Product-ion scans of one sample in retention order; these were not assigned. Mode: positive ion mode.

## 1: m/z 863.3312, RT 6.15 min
```text
137.0594  18%
145.0303  18%
149.0610  7%
175.0759  8%
177.0557  100%
178.0575  12%
285.1141  7%
351.1576  9%
861.4734  12%
861.5331  9%
```

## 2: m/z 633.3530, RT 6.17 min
```text
125.0970  36%
171.1017  40%
189.1130  31%
227.1289  100%
397.2217  20%
427.2367  24%
445.2467  54%
631.3533  47%
631.4168  21%
633.3598  76%
```

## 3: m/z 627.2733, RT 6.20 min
```text
213.1126  26%
227.1270  46%
263.0818  18%
439.1663  61%
440.1710  15%
453.1805  37%
457.1776  37%
624.0371  30%
625.3514  14%
627.2714  100%
```

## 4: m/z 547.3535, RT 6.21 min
```text
125.0971  20%
171.1009  23%
189.1113  14%
217.1450  9%
227.1275  12%
245.1447  7%
359.2435  9%
387.2412  19%
545.3453  59%
547.3616  100%
```

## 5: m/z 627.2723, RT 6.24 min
```text
125.0963  16%
171.1019  13%
227.1289  55%
263.0826  16%
439.1660  35%
453.1805  34%
624.0366  100%
624.3092  91%
625.3218  65%
627.2724  56%
```

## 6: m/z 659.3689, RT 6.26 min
```text
125.0958  22%
163.1112  34%
171.1036  21%
227.1291  100%
245.1404  28%
265.1443  26%
435.2406  25%
453.2493  31%
657.3677  34%
659.3755  50%
```

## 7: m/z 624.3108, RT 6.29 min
```text
477.9914  4%
540.0089  11%
558.0208  3%
622.0319  100%
```

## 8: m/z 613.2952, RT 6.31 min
```text
227.1276  45%
245.0707  18%
263.0793  19%
301.1003  19%
425.1874  100%
426.1875  25%
443.1972  18%
453.1790  25%
611.3411  69%
613.3038  79%
```

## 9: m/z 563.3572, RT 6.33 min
```text
125.0968  6%
157.0873  6%
171.1016  7%
189.1127  7%
419.2428  5%
447.2778  11%
505.3163  9%
560.3298  11%
561.3421  90%
563.3576  100%
```

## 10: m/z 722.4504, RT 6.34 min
```text
171.0988  5%
290.2137  20%
308.2275  5%
437.1969  23%
534.3421  5%
535.3452  7%
719.4298  19%
720.3960  9%
720.4395  7%
722.4500  100%
```

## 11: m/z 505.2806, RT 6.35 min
```text
119.0855  7%
147.0824  9%
317.1740  40%
318.1729  8%
437.1946  29%
438.1974  11%
502.3097  7%
503.3005  100%
503.3327  62%
505.2809  53%
```

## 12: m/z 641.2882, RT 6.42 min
```text
227.1283  85%
245.0695  17%
263.0798  20%
301.0946  13%
453.1818  100%
454.1823  23%
471.1904  28%
638.3327  12%
639.3422  29%
641.2885  88%
```

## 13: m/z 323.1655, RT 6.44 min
```text
105.0710  14%
107.0499  19%
133.0659  41%
146.0728  18%
151.0752  58%
160.0511  13%
161.0595  68%
176.0831  100%
177.0900  35%
189.0885  13%
```

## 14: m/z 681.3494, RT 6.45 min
```text
227.1304  4%
267.1187  5%
283.1543  3%
437.2170  9%
493.2484  13%
494.2458  6%
678.3602  4%
679.3426  10%
679.4543  18%
681.3501  100%
```

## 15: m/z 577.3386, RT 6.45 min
```text
125.0958  9%
171.1015  9%
227.1282  10%
245.1395  10%
361.2048  7%
363.2198  8%
463.2708  8%
574.3419  7%
575.3185  59%
577.3369  100%
```

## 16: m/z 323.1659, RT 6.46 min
```text
107.0501  16%
133.0652  44%
147.0793  14%
151.0763  39%
159.0811  22%
161.0596  89%
175.0767  15%
176.0835  100%
177.0907  24%
189.0908  16%
```

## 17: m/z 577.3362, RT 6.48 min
```text
125.0969  13%
171.1026  23%
189.1131  15%
227.1300  25%
245.1383  20%
519.2940  9%
557.3329  9%
574.3102  14%
575.3231  69%
577.3383  100%
```

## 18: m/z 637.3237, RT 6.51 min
```text
211.0949  12%
227.1293  4%
251.1263  4%
309.1704  5%
419.2424  5%
437.2197  8%
449.2135  14%
634.3632  10%
635.3549  25%
637.3213  100%
```

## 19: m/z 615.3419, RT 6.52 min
```text
125.0966  31%
153.0917  26%
189.1111  28%
213.1127  26%
227.1275  100%
239.1265  40%
409.2216  30%
612.3502  73%
613.3463  65%
615.3498  41%
```

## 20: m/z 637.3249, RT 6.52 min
```text
165.0887  6%
171.1018  7%
227.1293  9%
251.1241  8%
423.2088  6%
437.2149  7%
449.2189  12%
634.3596  15%
635.3781  33%
637.3257  100%
```

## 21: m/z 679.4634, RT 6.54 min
```text
171.1012  14%
227.1269  14%
415.2844  92%
416.2908  31%
433.2915  15%
437.2189  14%
491.2241  21%
676.3759  25%
677.3879  87%
679.4597  100%
```

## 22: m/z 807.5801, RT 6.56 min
```text
415.2841  100%
416.2868  28%
417.2905  3%
433.2946  14%
434.2962  3%
```

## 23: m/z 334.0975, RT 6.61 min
```text
77.0400  3%
105.0343  66%
106.0371  6%
149.0601  100%
150.0630  10%
160.9915  22%
179.0021  20%
197.0131  19%
215.0239  14%
267.0555  5%
```

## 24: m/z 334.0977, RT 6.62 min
```text
77.0395  4%
105.0342  75%
106.0377  6%
149.0602  100%
150.0638  10%
160.9917  23%
179.0022  23%
197.0125  21%
215.0232  14%
267.0538  5%
```

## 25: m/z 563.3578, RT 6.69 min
```text
125.0969  10%
171.1005  9%
189.1147  10%
227.1273  12%
245.1400  9%
445.2596  11%
447.2731  18%
560.3331  12%
561.3428  100%
563.3557  95%
```

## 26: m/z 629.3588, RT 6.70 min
```text
125.0955  31%
151.1127  48%
171.1034  41%
227.1277  100%
253.1457  49%
397.2263  26%
423.2400  65%
441.2535  43%
611.3456  28%
627.3389  23%
```

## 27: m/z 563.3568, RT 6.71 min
```text
125.0954  14%
155.1082  7%
171.1025  20%
227.1297  14%
245.1414  8%
447.2747  17%
505.3119  9%
560.3338  11%
561.3406  88%
563.3566  100%
```

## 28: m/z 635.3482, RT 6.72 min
```text
171.1020  10%
227.1289  14%
249.1082  16%
250.1125  9%
333.2041  10%
337.1025  13%
447.2379  14%
632.3508  16%
633.3668  96%
635.3531  100%
```

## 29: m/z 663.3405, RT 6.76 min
```text
211.0936  3%
227.1297  4%
249.1108  21%
437.2162  9%
438.2209  3%
475.2344  21%
476.2331  3%
660.3946  3%
661.3918  9%
663.3392  100%
```

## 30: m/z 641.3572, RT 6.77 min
```text
163.1116  20%
171.1017  28%
189.1141  13%
209.1162  24%
227.1281  100%
397.2244  27%
415.2348  22%
453.2523  34%
623.3442  15%
639.3602  14%
```

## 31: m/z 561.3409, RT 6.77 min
```text
125.0962  21%
171.1036  15%
189.1124  10%
227.1283  46%
245.1404  19%
403.2445  9%
445.2568  9%
558.3452  11%
559.3289  77%
561.3410  100%
```

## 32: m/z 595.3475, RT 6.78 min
```text
109.1021  11%
163.1121  10%
227.1274  14%
275.1252  28%
409.2226  12%
435.2775  11%
471.1948  11%
592.3484  16%
593.3302  77%
595.3490  100%
```

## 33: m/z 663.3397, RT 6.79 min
```text
227.1277  5%
249.1130  9%
250.1139  3%
337.1035  4%
437.2169  9%
475.2345  19%
476.2346  4%
660.3953  6%
661.3973  17%
663.3378  100%
```

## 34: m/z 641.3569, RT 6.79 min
```text
125.0955  30%
163.1117  23%
171.1026  25%
209.1180  26%
227.1278  100%
397.2238  37%
398.2303  22%
453.2544  29%
638.3646  26%
639.3484  29%
```

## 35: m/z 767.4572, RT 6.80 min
```text
167.1083  3%
227.1251  3%
245.1410  3%
353.2277  5%
437.2137  5%
579.3513  12%
580.3589  5%
764.4189  7%
765.4370  23%
767.4572  100%
```

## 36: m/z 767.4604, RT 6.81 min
```text
125.0972  4%
227.1302  8%
353.2269  4%
437.2158  7%
579.3560  15%
580.3528  6%
749.4531  4%
764.4301  7%
765.4352  22%
767.4599  100%
```

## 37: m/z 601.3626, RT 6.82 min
```text
125.0971  36%
171.1022  49%
227.1278  100%
397.2232  38%
413.2531  58%
415.2349  40%
583.3544  22%
598.3423  18%
599.3363  25%
601.3602  29%
```

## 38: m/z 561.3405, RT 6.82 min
```text
227.1280  19%
245.1395  8%
401.2292  9%
419.2450  9%
421.2576  9%
445.2583  16%
447.2700  8%
558.3320  12%
559.3247  81%
561.3435  100%
```

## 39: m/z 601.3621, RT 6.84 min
```text
125.0968  43%
171.1023  73%
227.1283  100%
397.2240  40%
413.2559  53%
414.2581  21%
415.2347  30%
583.3476  26%
599.3298  27%
599.3595  29%
```

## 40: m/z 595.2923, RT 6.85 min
```text
227.1262  17%
265.0113  16%
275.1287  26%
283.0203  54%
313.2769  39%
415.2274  32%
433.2299  16%
592.3246  23%
593.3363  100%
595.2940  81%
```

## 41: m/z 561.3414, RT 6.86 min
```text
125.0956  10%
171.1007  7%
227.1306  9%
363.2192  7%
401.2318  9%
421.2505  7%
445.2570  11%
505.3139  9%
559.3282  60%
561.3402  100%
```

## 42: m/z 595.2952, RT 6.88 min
```text
171.1109  11%
193.1225  11%
275.1270  11%
283.0210  14%
313.2728  12%
435.2368  11%
575.3179  11%
592.3819  28%
593.3374  100%
595.3001  38%
```

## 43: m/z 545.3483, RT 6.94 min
```text
191.1064  6%
227.1314  7%
347.1862  5%
403.2476  5%
429.2656  6%
431.2797  7%
542.3149  9%
543.2982  18%
543.3331  41%
545.3484  100%
```

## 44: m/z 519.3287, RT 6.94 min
```text
125.0963  10%
146.9825  18%
165.0913  8%
227.1291  8%
289.1439  9%
313.2752  19%
333.2040  7%
459.2559  9%
517.3183  81%
519.3287  100%
```

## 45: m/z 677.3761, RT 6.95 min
```text
227.1306  11%
249.1109  10%
277.1771  6%
351.1239  9%
451.2250  6%
489.2534  6%
515.3253  6%
674.4102  12%
675.4118  43%
677.3751  100%
```

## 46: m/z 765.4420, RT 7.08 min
```text
121.1013  7%
227.1281  14%
228.1309  6%
245.1432  8%
437.2111  10%
577.3339  11%
579.3344  7%
762.4406  14%
763.4222  36%
765.4449  100%
```

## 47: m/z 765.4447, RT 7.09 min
```text
227.1306  17%
245.1395  9%
351.1798  7%
353.2324  6%
437.2155  7%
577.3364  9%
579.3564  12%
762.4556  16%
763.4260  61%
765.4424  100%
```

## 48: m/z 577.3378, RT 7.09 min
```text
111.0806  12%
141.0914  11%
155.1057  11%
171.1044  12%
227.1303  19%
275.1278  22%
361.1986  11%
417.2240  15%
575.3488  69%
577.3367  100%
```

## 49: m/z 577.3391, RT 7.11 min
```text
227.1277  26%
275.1299  13%
321.1797  9%
361.2049  12%
413.2207  9%
417.2243  9%
433.2610  9%
574.3402  15%
575.3278  62%
577.3390  100%
```

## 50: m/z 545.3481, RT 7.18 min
```text
95.0860  7%
133.1019  9%
137.0959  6%
357.2464  19%
358.2520  8%
403.2489  11%
485.2788  9%
489.3238  8%
543.3304  43%
545.3491  100%
```

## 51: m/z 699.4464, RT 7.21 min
```text
123.0813  3%
171.1034  3%
227.1296  8%
245.1412  3%
249.1163  3%
511.3367  3%
696.3600  5%
696.4220  8%
697.4230  22%
699.4484  100%
```

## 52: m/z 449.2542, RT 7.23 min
```text
95.0860  6%
125.0962  10%
331.1906  7%
335.2204  8%
365.1509  12%
401.1687  6%
419.1772  20%
437.1901  9%
447.2771  29%
449.2528  100%
```

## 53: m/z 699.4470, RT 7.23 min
```text
125.0982  10%
171.1055  4%
189.1147  4%
227.1294  16%
387.2054  4%
681.4384  5%
696.3879  8%
696.4390  7%
697.4132  22%
699.4454  100%
```

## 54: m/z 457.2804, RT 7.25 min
```text
95.0875  4%
136.9237  5%
172.9423  3%
313.1651  2%
333.1425  2%
351.1597  2%
369.1674  6%
454.1921  4%
455.2756  2%
457.2793  100%
```

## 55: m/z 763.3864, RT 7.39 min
```text
146.9820  3%
321.1460  11%
365.1393  21%
366.1432  6%
419.1864  34%
420.1895  8%
421.2357  100%
422.2393  19%
423.2403  4%
761.4417  4%
```

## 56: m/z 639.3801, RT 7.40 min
```text
133.0863  4%
184.0738  16%
343.2235  4%
365.1388  18%
366.1399  4%
451.2307  4%
595.3516  8%
637.3724  14%
637.7003  4%
639.3785  100%
```

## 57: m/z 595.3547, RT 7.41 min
```text
89.0602  3%
133.0866  4%
365.1423  3%
366.1405  2%
407.2023  2%
451.2385  4%
551.3153  2%
593.3491  10%
593.6805  5%
595.3509  100%
```

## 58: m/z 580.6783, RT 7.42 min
```text
121.0664  4%
133.0885  3%
177.1129  3%
365.1392  5%
451.2344  5%
577.3419  5%
578.3371  4%
578.6682  7%
579.0074  4%
580.6768  100%
```

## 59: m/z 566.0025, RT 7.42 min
```text
133.0869  5%
177.1131  3%
379.2113  4%
393.2287  5%
423.2100  5%
451.2348  3%
563.3611  18%
563.9933  8%
564.3271  11%
566.0004  100%
```

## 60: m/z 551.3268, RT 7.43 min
```text
121.0662  3%
133.0867  4%
177.1132  5%
193.1232  4%
451.2365  4%
495.2636  3%
548.3727  7%
549.3276  17%
549.6553  7%
551.3246  100%
```

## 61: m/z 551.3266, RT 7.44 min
```text
89.0619  3%
133.0855  5%
177.1151  3%
193.1251  4%
407.2085  4%
451.2338  5%
548.3661  8%
549.3245  13%
549.6554  6%
551.3247  100%
```

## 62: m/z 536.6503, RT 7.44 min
```text
121.0633  4%
133.0879  4%
247.2075  3%
495.2590  3%
533.3115  3%
533.3453  4%
534.3502  5%
534.6439  14%
534.9765  10%
536.6496  100%
```

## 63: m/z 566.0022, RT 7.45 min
```text
121.0649  3%
149.0966  3%
177.1138  2%
363.1753  3%
407.2053  4%
521.9747  2%
563.3559  28%
563.9957  13%
564.3544  14%
565.9991  100%
```

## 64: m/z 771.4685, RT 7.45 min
```text
89.0606  2%
133.0863  4%
177.1129  3%
227.1297  2%
247.2089  2%
291.2339  2%
705.4284  2%
768.4485  3%
769.4420  2%
771.4672  100%
```

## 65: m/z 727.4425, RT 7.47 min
```text
89.0613  1%
133.0865  3%
171.1030  1%
177.1124  1%
227.1289  2%
247.2074  2%
291.2320  1%
724.4305  2%
725.4359  3%
727.4409  100%
```

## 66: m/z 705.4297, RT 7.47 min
```text
89.0617  1%
121.0650  1%
133.0880  2%
177.1137  2%
247.2077  1%
451.2375  1%
702.4146  1%
702.9173  1%
703.4335  2%
705.4279  100%
```

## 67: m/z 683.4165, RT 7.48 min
```text
89.0614  1%
121.0662  1%
124.0831  1%
133.0870  2%
177.1136  1%
247.2063  1%
680.4080  1%
680.9097  1%
681.4283  2%
683.4146  100%
```

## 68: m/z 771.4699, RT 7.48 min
```text
133.0869  2%
177.1134  3%
227.1289  4%
399.2852  2%
415.2376  2%
705.4279  5%
705.9265  5%
768.4456  5%
769.4308  5%
771.4672  100%
```

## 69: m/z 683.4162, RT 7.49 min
```text
89.0613  1%
125.0967  1%
133.0872  3%
165.0906  1%
177.1124  1%
247.2079  1%
680.4120  2%
680.9073  1%
681.4267  2%
683.4153  100%
```

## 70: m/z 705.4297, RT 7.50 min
```text
89.0623  1%
133.0865  2%
177.1143  1%
227.1287  1%
247.2086  1%
291.2348  1%
702.4257  1%
702.9272  1%
703.4242  3%
705.4285  100%
```

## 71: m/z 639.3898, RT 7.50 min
```text
89.0601  1%
121.0644  1%
133.0870  2%
165.0912  1%
177.1120  1%
291.2339  1%
636.3818  2%
636.8810  1%
637.3661  3%
639.3881  100%
```

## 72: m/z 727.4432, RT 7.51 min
```text
89.0622  1%
121.0655  2%
125.0972  2%
133.0864  3%
166.0920  2%
227.1311  3%
661.4010  1%
724.4376  5%
725.4483  8%
727.4407  100%
```

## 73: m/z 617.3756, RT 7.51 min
```text
133.0857  2%
393.9716  2%
413.9801  2%
415.9791  2%
475.9987  2%
477.9928  4%
540.0106  10%
558.0220  3%
615.3667  2%
617.3749  100%
```

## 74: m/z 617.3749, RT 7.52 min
```text
89.0598  2%
393.9746  3%
413.9774  2%
455.9940  2%
476.0020  3%
477.9936  5%
540.0107  12%
558.0208  4%
615.3560  3%
617.3748  100%
```

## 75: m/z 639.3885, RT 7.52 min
```text
89.0600  1%
133.0872  1%
177.1111  1%
247.2084  1%
267.1225  1%
407.2080  1%
636.3743  1%
636.8797  1%
637.3631  5%
639.3876  100%
```

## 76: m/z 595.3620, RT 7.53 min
```text
89.0613  1%
121.0644  1%
133.0862  1%
155.1042  1%
177.1131  1%
451.2281  1%
592.3572  2%
593.3481  3%
593.4026  3%
595.3607  100%
```

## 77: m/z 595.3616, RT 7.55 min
```text
89.0595  2%
133.0870  3%
163.1154  1%
227.1980  1%
319.2282  1%
592.3530  4%
592.8630  1%
593.3312  3%
593.3990  4%
595.3613  100%
```

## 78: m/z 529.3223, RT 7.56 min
```text
125.0975  13%
171.1034  8%
189.1134  5%
201.1470  5%
227.1304  9%
341.3095  16%
342.3093  6%
369.2297  5%
371.2455  6%
529.3204  100%
```

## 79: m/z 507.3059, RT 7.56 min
```text
121.0658  3%
153.1281  3%
211.0966  3%
228.1379  2%
319.2267  3%
407.2103  3%
464.2573  3%
504.3087  7%
505.3178  17%
507.3066  100%
```

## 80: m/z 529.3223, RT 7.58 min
```text
125.0969  13%
171.1026  9%
189.1137  5%
201.1520  6%
227.1308  5%
341.3088  8%
371.2501  6%
387.2424  6%
527.3349  11%
529.3218  100%
```

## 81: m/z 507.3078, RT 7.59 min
```text
125.0958  6%
133.1016  4%
245.0696  4%
321.2359  5%
391.2488  4%
461.2693  5%
504.3034  12%
504.3399  9%
505.3156  40%
507.3090  100%
```

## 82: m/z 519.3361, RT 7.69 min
```text
104.1088  5%
151.1102  4%
171.1029  4%
184.0739  14%
311.2629  5%
516.3813  6%
517.2784  5%
517.3260  15%
517.3768  69%
519.3350  100%
```

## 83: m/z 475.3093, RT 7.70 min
```text
105.0701  3%
127.1125  6%
141.0922  3%
165.0931  8%
340.2781  4%
341.2050  3%
472.2999  5%
473.2561  4%
473.3480  100%
475.3061  83%
```

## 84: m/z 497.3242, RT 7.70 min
```text
95.0833  4%
123.0812  4%
125.0959  4%
163.1124  6%
193.1287  4%
351.2177  4%
494.3161  7%
494.8285  4%
495.3053  14%
497.3225  100%
```

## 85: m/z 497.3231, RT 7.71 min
```text
123.0829  4%
125.0977  4%
147.1179  5%
227.1326  4%
251.0836  4%
339.2213  4%
453.3465  4%
494.3221  11%
495.3197  15%
497.3221  100%
```

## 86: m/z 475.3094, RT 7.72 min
```text
95.0870  4%
133.0885  3%
155.1064  3%
165.0910  13%
181.0833  5%
339.2298  3%
472.3036  3%
473.2953  9%
473.3501  60%
475.3102  100%
```

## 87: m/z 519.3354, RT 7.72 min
```text
133.0993  3%
184.0747  6%
227.1280  7%
245.1395  5%
401.2253  5%
459.3443  3%
516.3340  5%
517.3230  18%
517.3729  28%
519.3360  100%
```

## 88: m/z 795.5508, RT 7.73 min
```text
227.1282  3%
345.2397  3%
493.2809  1%
493.3165  1%
499.3452  2%
661.4779  1%
791.4702  2%
792.4672  4%
793.4506  9%
795.5519  100%
```

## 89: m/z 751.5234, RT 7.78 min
```text
97.1038  1%
137.0995  1%
171.1011  1%
227.1299  2%
275.2052  1%
437.2144  1%
562.3423  1%
748.4724  2%
749.4500  9%
751.5236  100%
```

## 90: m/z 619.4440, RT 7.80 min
```text
331.9551  3%
393.9732  7%
413.9785  4%
415.9751  3%
455.9919  6%
475.9964  6%
477.9930  12%
540.0095  32%
558.0215  10%
619.4443  100%
```

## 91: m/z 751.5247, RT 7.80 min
```text
125.0948  1%
171.1000  1%
189.1110  1%
227.1286  1%
455.2372  1%
748.4516  2%
748.9547  1%
749.4554  7%
751.5235  100%
```

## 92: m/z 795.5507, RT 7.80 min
```text
121.1039  1%
125.0956  1%
191.1112  1%
193.1229  1%
227.1346  1%
538.5386  1%
792.4571  2%
793.4437  5%
795.5504  100%
```

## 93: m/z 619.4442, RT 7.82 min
```text
331.9559  3%
393.9713  5%
413.9814  4%
415.9738  4%
455.9912  5%
475.9981  6%
477.9922  14%
540.0103  28%
558.0222  8%
619.4449  100%
```

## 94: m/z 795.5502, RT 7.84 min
```text
171.1019  1%
209.1170  1%
227.1298  1%
379.2144  1%
397.2336  1%
538.5226  1%
791.5168  1%
792.4795  2%
793.4642  5%
795.5508  100%
```

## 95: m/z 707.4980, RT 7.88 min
```text
147.1156  1%
171.1035  1%
663.3890  1%
704.4467  1%
705.4517  5%
707.4972  100%
```

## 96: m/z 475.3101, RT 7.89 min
```text
473.3473  100%
475.3088  59%
```

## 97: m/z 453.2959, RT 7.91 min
```text
133.0887  5%
147.1177  5%
159.1182  4%
193.1243  5%
227.0585  4%
386.3157  3%
450.2976  7%
451.2557  4%
451.3097  8%
453.2962  100%
```

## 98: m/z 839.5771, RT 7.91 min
```text
125.0970  1%
184.0737  1%
227.1291  1%
545.2998  1%
835.5042  1%
836.4945  2%
836.5923  1%
837.5109  4%
837.5654  3%
839.5766  100%
```

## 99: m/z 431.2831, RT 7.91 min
```text
429.3211  100%
431.2829  26%
```

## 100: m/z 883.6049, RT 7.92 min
```text
153.0906  2%
209.1216  3%
227.1327  4%
415.2324  3%
507.4050  4%
587.3653  2%
589.4838  2%
880.5298  6%
881.5237  7%
883.6022  100%
```

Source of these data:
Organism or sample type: Homo sapiens
MS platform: maXis
Preparation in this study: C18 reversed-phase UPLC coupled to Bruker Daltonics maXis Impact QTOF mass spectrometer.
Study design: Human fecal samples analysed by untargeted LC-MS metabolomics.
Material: feces
Method: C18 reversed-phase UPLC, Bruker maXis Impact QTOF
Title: ONR - Human- QTOF
